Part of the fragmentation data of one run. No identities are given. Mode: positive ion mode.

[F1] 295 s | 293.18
mz,intensity
79.65,58
107.95,5
112.69,54
146.75,28
158.23,24
182.11,43
211.98,44
235.14,36
248.58,17
253.07,41
253.14,47
255.14,37
276.96,36
291.15,34
291.20,40
291.23,100
293.21,28
293.24,38

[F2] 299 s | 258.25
mz,intensity
111.01,75
116.08,88
117.96,53
121.10,80
147.00,51
158.15,58
218.15,71
234.95,93
256.02,73
258.25,100

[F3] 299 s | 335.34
mz,intensity
77.19,79
132.71,46
151.09,77
152.78,70
156.09,75
193.93,54
199.60,11
237.07,46
259.54,68
279.05,41
279.07,41
280.49,50
293.17,25
319.27,43
326.88,52
333.16,71
333.21,79
334.98,61
335.21,100
335.25,77

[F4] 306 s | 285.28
mz,intensity
79.47,91
87.03,62
103.92,32
140.84,91
155.86,77
172.06,52
183.06,88
202.01,89
236.24,73
239.86,80
242.37,71
242.89,84
245.11,61
255.95,59
269.24,59
283.15,29
283.72,93
285.28,100

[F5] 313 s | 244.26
mz,intensity
79.63,3
86.12,6
98.20,7
99.08,7
101.90,5
107.97,7
112.17,5
125.10,7
135.05,12
164.04,4
167.06,6
168.15,7
174.38,3
174.79,4
179.00,7
180.71,6
185.28,4
189.41,4
191.63,8
193.51,7
197.02,6
197.79,7
198.10,8
200.64,6
201.07,7
203.14,4
205.00,5
205.12,5
209.65,7
215.15,6
224.26,6
224.94,3
236.46,5
238.59,6
244.21,4
244.26,100

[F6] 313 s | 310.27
mz,intensity
91.36,33
92.71,16
102.34,39
102.64,29
108.43,25
111.31,27
163.94,35
164.98,20
183.40,5
193.17,31
237.01,23
276.05,32
308.32,22
310.19,30
310.27,100
310.49,11

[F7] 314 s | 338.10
mz,intensity
79.30,34
101.90,24
119.63,13
150.48,10
167.12,21
218.87,27
256.30,17
274.88,27
297.69,14
322.31,18
332.23,21
336.02,25
338.05,9
338.11,100
338.45,6

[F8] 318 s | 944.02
mz,intensity
456.53,3
486.87,9
521.71,12
540.25,12
594.87,17
646.89,10
647.28,15
682.78,19
790.77,16
806.24,22
813.69,24
828.13,16
830.89,18
845.36,16
856.67,9
873.44,25
877.20,17
883.67,11
891.09,20
891.48,18
895.85,11
903.92,11
904.05,8
909.62,17
920.59,24
921.35,12
940.13,7
941.53,17
942.36,14
943.99,100

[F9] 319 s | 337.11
mz,intensity
105.36,11
172.29,13
199.16,10
225.11,12
238.60,8
241.01,10
250.86,20
269.04,10
289.71,16
293.13,13
302.95,13
323.05,9
331.22,10
337.11,100
337.15,10
337.21,10

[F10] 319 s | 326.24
mz,intensity
149.13,36
171.02,15
189.03,30
190.96,37
191.28,38
193.84,24
195.17,30
267.26,25
274.09,14
278.07,43
285.28,100
289.23,30
326.24,24

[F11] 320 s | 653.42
mz,intensity
114.08,33
132.42,5
184.29,11
234.04,26
260.33,27
288.30,45
294.88,32
310.28,31
329.25,15
336.98,19
337.09,26
337.13,25
344.02,17
365.14,100
366.06,16
366.14,73
367.14,22
368.14,23
368.23,23
369.84,28
370.39,20
385.24,29
388.39,34
448.96,14
515.97,19
544.19,22
548.15,31
551.89,30
592.83,19
596.37,28
653.03,37
653.79,43

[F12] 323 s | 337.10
mz,intensity
104.02,22
122.88,21
135.05,11
139.93,24
152.11,30
158.97,17
167.93,32
183.82,16
185.39,21
242.13,30
245.00,33
249.83,29
300.88,4
310.93,26
326.49,30
327.34,14
335.17,30
337.11,100
337.18,7

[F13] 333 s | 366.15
mz,intensity
86.51,21
98.24,17
100.48,4
112.46,35
120.60,26
126.50,23
155.39,28
176.10,19
183.64,37
189.55,28
197.67,19
233.08,30
260.24,18
285.18,25
285.30,25
285.91,24
288.10,28
303.22,18
304.58,32
341.98,15
342.90,29
345.68,23
350.29,16
361.87,25
362.25,11
365.96,31
366.14,100
366.23,31
366.31,7

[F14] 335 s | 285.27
mz,intensity
106.07,5
135.05,34
139.80,22
156.85,23
190.94,27
245.08,30
247.06,12
261.24,45
265.25,36
283.15,43
285.12,27
285.17,39
285.28,100
285.52,15
285.63,14
285.66,21

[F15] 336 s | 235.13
mz,intensity
135.05,21
137.09,38
149.02,36
177.02,49
192.00,23
196.91,34
206.35,40
219.10,22
233.08,100
235.10,24
235.13,64
235.21,36

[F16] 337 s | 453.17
mz,intensity
99.32,2
126.89,3
139.51,5
143.08,5
176.35,3
270.33,5
281.90,5
296.50,5
306.72,6
326.49,5
384.95,6
387.19,6
415.99,4
423.74,6
433.85,2
447.98,3
449.72,7
449.90,3
450.17,2
451.09,3
453.17,100
453.35,5
453.46,3

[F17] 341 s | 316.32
mz,intensity
105.03,6
106.09,10
138.10,6
146.12,8
148.95,7
149.06,10
155.12,9
159.67,6
162.74,6
171.21,3
171.93,8
172.97,4
220.42,2
221.26,4
232.05,8
239.02,5
239.17,7
251.72,2
256.94,6
258.20,8
270.29,7
273.04,8
275.03,6
275.88,2
277.22,7
280.06,5
294.19,7
299.32,6
314.24,4
316.19,5
316.32,100
316.59,2
316.71,2

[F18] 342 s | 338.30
mz,intensity
79.28,35
79.48,21
116.11,7
126.31,17
154.85,22
174.72,32
179.49,21
179.56,32
220.94,54
249.21,45
255.99,69
260.64,43
287.97,79
295.66,52
308.35,55
317.44,60
326.14,51
329.08,40
336.22,29
338.10,37
338.19,38
338.30,100
338.34,48

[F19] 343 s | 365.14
mz,intensity
90.50,9
109.94,8
133.33,6
135.31,7
156.10,6
168.94,10
181.08,5
206.90,6
238.05,5
260.31,7
272.40,8
274.13,7
277.09,2
279.19,4
304.32,9
311.08,7
315.29,6
338.43,1
342.86,5
353.69,8
356.89,10
359.58,10
362.82,8
363.26,8
364.83,7
364.95,8
365.14,100

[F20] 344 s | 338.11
mz,intensity
132.99,91
133.07,94
157.35,35
158.34,81
186.50,80
209.04,85
214.07,48
225.01,100
236.94,61
247.26,65
262.99,57
263.91,83
309.67,72
313.19,80
321.31,39
338.11,80
338.34,61

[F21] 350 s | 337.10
mz,intensity
78.08,7
105.51,6
118.48,5
122.36,4
135.04,6
137.06,8
140.03,8
157.25,6
158.93,4
170.43,6
171.30,5
176.90,7
182.97,5
223.13,4
227.12,5
236.08,7
265.06,5
266.07,7
269.37,3
270.11,5
274.91,5
295.06,5
303.35,4
309.34,5
315.10,5
331.31,8
331.34,6
335.00,4
335.06,4
335.15,6
335.18,6
335.23,7
337.10,100
337.17,5
337.20,4
337.30,5

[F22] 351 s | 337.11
mz,intensity
77.64,4
92.72,3
105.94,4
133.08,3
141.00,5
148.90,4
153.09,4
154.10,4
164.52,4
167.43,4
193.77,3
206.74,4
215.73,3
226.12,4
227.95,5
232.47,3
234.14,4
237.05,4
237.14,5
238.22,3
252.89,4
264.39,3
268.34,4
269.34,4
271.00,4
274.75,4
279.22,3
304.25,5
311.95,3
313.27,4
323.25,4
335.14,4
335.17,4
337.10,100
337.17,4
337.25,3

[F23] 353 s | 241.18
mz,intensity
82.12,9
102.47,3
107.97,4
109.10,10
110.11,7
147.31,7
154.31,7
155.35,8
160.34,11
167.87,7
173.09,5
194.12,9
203.10,8
204.44,11
209.15,7
216.85,8
219.05,9
221.08,7
223.17,7
241.02,6
241.06,7
241.18,100
241.23,5
241.27,3
241.32,2
241.37,3

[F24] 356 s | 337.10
mz,intensity
79.01,6
88.72,7
125.01,8
129.52,8
135.06,7
149.10,7
173.56,8
174.79,5
184.90,3
191.08,4
199.19,2
223.11,7
223.14,2
232.29,6
237.37,8
241.68,4
247.13,7
255.20,7
257.11,7
300.87,2
317.94,5
326.17,7
327.56,4
328.90,7
333.12,4
333.24,5
333.54,3
335.21,7
335.47,3
336.85,6
337.10,100
337.19,6
337.34,2
337.38,4

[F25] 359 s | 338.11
mz,intensity
104.45,33
119.37,30
151.45,32
158.09,41
181.94,34
185.02,28
203.06,27
204.85,30
210.20,24
214.01,26
268.92,30
268.96,16
272.07,27
275.61,29
284.47,21
329.30,35
331.86,29
333.10,16
334.28,16
337.75,16
338.00,24
338.11,100
338.21,16
338.30,14
338.33,23
338.39,33

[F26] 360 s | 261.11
mz,intensity
76.40,20
88.75,20
98.90,18
105.00,24
116.97,14
132.73,22
149.01,15
149.07,25
179.32,6
194.43,16
203.06,21
220.23,21
222.19,24
227.51,11
235.29,19
243.90,28
244.99,15
245.81,3
259.11,46
259.17,18
261.01,18
261.07,17
261.12,100
261.17,21

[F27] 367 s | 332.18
mz,intensity
133.96,17
135.05,43
165.08,35
205.14,21
212.01,37
219.21,25
224.20,36
233.01,30
245.91,20
271.16,34
294.93,41
298.12,17
332.13,38
332.18,100

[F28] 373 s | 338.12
mz,intensity
121.88,39
139.20,42
156.95,66
182.80,27
197.10,55
197.76,52
257.25,60
277.09,69
285.95,34
296.45,9
298.88,51
308.88,54
335.27,9
336.08,45
336.27,57
336.33,28
338.12,100
338.16,48
338.26,58
338.35,67

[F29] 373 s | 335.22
mz,intensity
106.39,71
139.15,83
149.87,83
184.72,12
226.08,19
252.50,71
253.16,100
260.17,50
266.84,90
311.32,62
330.81,87
333.16,50
335.25,54

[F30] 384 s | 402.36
mz,intensity
155.40,42
158.96,25
226.96,38
231.12,38
243.04,36
265.20,31
266.95,33
276.45,35
278.56,39
283.22,11
283.27,42
305.14,31
307.86,31
333.39,21
337.10,35
342.25,34
344.13,35
345.18,35
359.25,31
361.23,30
361.94,25
383.02,30
385.20,28
402.25,31
402.36,100

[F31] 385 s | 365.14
mz,intensity
82.07,4
87.97,5
96.47,5
105.52,5
121.03,4
122.85,5
124.12,3
127.90,6
129.02,5
135.05,5
139.07,4
139.14,5
182.31,5
188.92,3
218.49,5
226.95,8
229.00,4
233.95,4
239.24,5
240.71,3
244.11,5
245.96,4
251.17,3
256.05,6
257.92,4
290.45,4
295.19,4
306.98,7
307.85,4
324.05,4
327.95,4
345.21,4
359.50,6
363.24,5
364.83,5
365.13,100

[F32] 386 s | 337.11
mz,intensity
144.50,5
156.14,7
157.09,9
158.96,8
179.48,5
186.15,8
189.12,2
194.94,5
200.07,7
201.32,6
267.01,10
285.54,6
290.89,9
292.84,2
297.28,10
308.89,10
319.24,7
326.69,9
329.01,6
331.20,6
332.00,4
334.32,5
335.19,5
335.22,3
336.96,7
337.11,100

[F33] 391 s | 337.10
mz,intensity
125.03,10
135.00,10
135.06,8
156.73,13
158.93,15
189.13,8
196.36,6
201.04,9
203.76,13
214.79,10
230.75,12
232.22,6
261.53,13
277.95,11
285.08,9
291.16,10
293.86,6
294.12,14
299.16,14
301.17,12
310.14,9
319.17,6
320.42,12
330.08,4
333.65,5
335.17,12
335.22,8
337.10,100
337.31,4
337.36,4
337.44,8

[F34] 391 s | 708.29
mz,intensity
138.60,4
158.01,38
166.15,4
263.87,25
365.13,100
366.13,20
398.21,16
400.03,27
455.29,18
486.83,19
512.82,32
552.78,33
557.81,14
572.41,5
573.46,21
578.28,19
642.21,4
646.26,21
664.31,21
664.71,10
708.42,12

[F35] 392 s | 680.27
mz,intensity
143.03,35
220.30,5
228.96,21
269.95,32
303.48,60
310.10,19
337.11,39
337.11,71
339.82,25
364.97,13
365.13,62
365.41,21
366.15,100
367.15,33
367.86,8
368.54,13
375.78,28
413.27,42
482.00,22
497.89,21
523.27,13
541.89,25
630.76,16
645.91,27
661.69,12
678.72,28

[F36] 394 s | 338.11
mz,intensity
132.98,44
136.81,33
169.12,31
193.05,35
216.36,40
224.93,36
234.43,39
241.02,31
270.97,40
273.69,36
300.13,47
300.64,41
310.93,44
313.06,39
317.07,43
322.69,41
323.14,22
326.85,26
334.50,12
336.08,44
336.18,35
337.80,7
338.11,100
338.15,46

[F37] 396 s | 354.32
mz,intensity
79.49,43
98.83,29
131.37,10
172.08,14
212.64,38
221.93,22
222.95,29
263.00,30
268.87,26
285.19,22
288.92,16
291.05,25
295.27,26
300.09,36
303.37,26
312.01,17
313.42,17
331.30,100
332.29,30
335.19,23
336.21,23
352.20,30
354.24,19
354.32,71

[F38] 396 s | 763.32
mz,intensity
226.95,100
376.85,27
391.50,5
395.72,17
411.88,11
421.23,21
424.35,11
486.85,23
507.84,5
520.77,24
556.86,28
588.84,29
589.82,26
605.11,21
612.80,20
626.82,27
632.73,18
643.77,24
655.86,30
658.84,19
696.82,22
698.75,27
761.36,40
761.48,19
763.07,13

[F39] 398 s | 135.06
mz,intensity
78.30,21
92.50,31
97.99,18
105.04,39
105.53,60
105.60,6
108.38,37
114.02,28
114.54,30
115.96,33
128.93,30
131.98,23
135.05,100

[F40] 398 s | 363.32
mz,intensity
102.64,86
109.03,61
134.83,56
146.97,77
151.36,11
160.37,65
166.89,65
192.12,58
207.39,49
226.95,44
229.98,79
255.20,100
266.63,60
294.94,91
320.24,79
322.13,72
322.90,53
328.87,58
342.92,14
359.79,49
361.20,58
362.99,79
363.06,28
363.17,91
363.21,63
363.71,58

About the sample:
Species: Homo sapiens
MS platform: maXis
Material: skin swab
Title: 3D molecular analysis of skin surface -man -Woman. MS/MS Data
